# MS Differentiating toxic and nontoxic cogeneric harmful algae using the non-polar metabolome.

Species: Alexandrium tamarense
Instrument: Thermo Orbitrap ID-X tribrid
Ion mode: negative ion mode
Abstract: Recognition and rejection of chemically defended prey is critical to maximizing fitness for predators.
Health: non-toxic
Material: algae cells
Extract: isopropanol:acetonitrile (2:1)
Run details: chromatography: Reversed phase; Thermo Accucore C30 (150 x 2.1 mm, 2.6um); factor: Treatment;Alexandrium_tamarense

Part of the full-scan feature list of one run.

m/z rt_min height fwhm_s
397.889 5.90 1.1e5 19
368.999 5.90 9.5e4 12
981.561 5.90 8.8e4 3
593.082 5.90 1.2e5 11
218.989 5.90 1.1e5 4
401.005 5.90 1.1e5 18
1002.535 5.91 1.2e5 4
699.568 5.91 1.0e5 4
583.038 5.91 9.5e4 27
883.523 5.93 2.5e5 5
451.039 5.93 1.0e5 25
1346.750 5.94 4.9e5 4
1368.731 5.94 2.2e5 6
997.555 5.95 4.0e5 5
912.504 5.95 2.0e5 4
501.036 5.95 1.0e5 28
1027.566 5.96 1.9e5 5
1109.773 5.96 1.3e5 4
1097.697 5.97 1.7e5 3
291.008 5.97 1.5e5 22
977.490 5.98 2.1e5 6
709.562 5.98 9.9e4 6
809.609 5.98 9.6e4 6
299.099 5.99 3.3e5 16
1145.731 5.99 1.9e5 5
1252.778 5.99 1.2e5 5
174.956 6.01 1.5e5 21
415.021 6.01 9.1e4 11
473.005 6.02 9.9e4 45
667.515 6.02 1.6e5 5
985.547 6.02 1.5e5 5
1109.554 6.03 4.8e5 5
1947.156 6.03 4.6e5 3
1946.154 6.03 2.4e5 4
519.027 6.03 1.1e5 16
351.008 6.03 9.8e4 4
987.544 6.03 9.5e4 5
565.047 6.03 9.4e4 13
1441.897 6.04 1.2e5 6
485.005 6.04 9.6e4 21
173.436 6.04 8.9e4 5
293.176 6.06 2.1e5 23
212.911 6.06 1.4e5 19
435.007 6.06 1.0e5 8
719.594 6.08 1.6e5 6
209.004 6.08 9.2e4 7
1147.713 6.09 5.3e5 4
351.008 6.09 9.1e4 9
345.104 6.10 1.6e5 17
194.989 6.10 8.9e4 6
681.512 6.11 1.7e5 5
752.531 6.12 3.1e5 4
762.548 6.12 2.6e5 4
744.557 6.12 2.4e5 4
808.570 6.12 1.5e5 3
566.544 6.12 1.5e5 6
730.541 6.12 1.3e5 4
638.553 6.13 5.1e5 4
566.551 6.13 4.1e5 4
712.483 6.13 3.1e5 3
1170.089 6.13 3.0e5 3
712.551 6.13 2.1e5 4
706.541 6.13 2.0e5 3
826.561 6.13 1.8e5 3
1142.097 6.13 1.6e5 3
776.563 6.13 1.5e5 3
883.667 6.13 1.5e5 4
637.557 6.13 1.3e5 3
860.735 6.13 1.3e5 3
667.563 6.13 1.1e5 4
794.554 6.13 1.0e5 3
709.574 6.13 9.3e4 4
724.540 6.14 4.8e5 5
1563.135 6.14 1.7e5 6
723.535 6.15 2.7e5 9
1064.566 6.15 1.9e5 6
1533.124 6.16 1.3e5 3
818.592 6.17 5.1e5 6
1083.564 6.17 2.4e5 7
1112.569 6.17 1.2e5 6
1175.578 6.17 1.0e5 6
1962.150 6.18 4.7e5 4
1576.132 6.18 3.3e5 4
1063.564 6.18 2.8e5 6
1109.554 6.18 1.9e5 5
1952.146 6.18 1.6e5 5
1149.551 6.18 1.6e5 6
1086.539 6.18 1.5e5 5
1144.544 6.18 1.1e5 3
1431.879 6.18 1.1e5 5
1121.698 6.18 1.1e5 6
1331.848 6.18 1.1e5 4
1030.564 6.18 1.1e5 4
1215.534 6.18 9.2e4 7
1147.547 6.19 4.2e5 7
999.582 6.19 1.3e5 3
1002.476 6.19 1.3e5 4
200.859 6.19 1.3e5 7
1045.699 6.19 9.8e4 4
1055.561 6.20 2.0e5 4
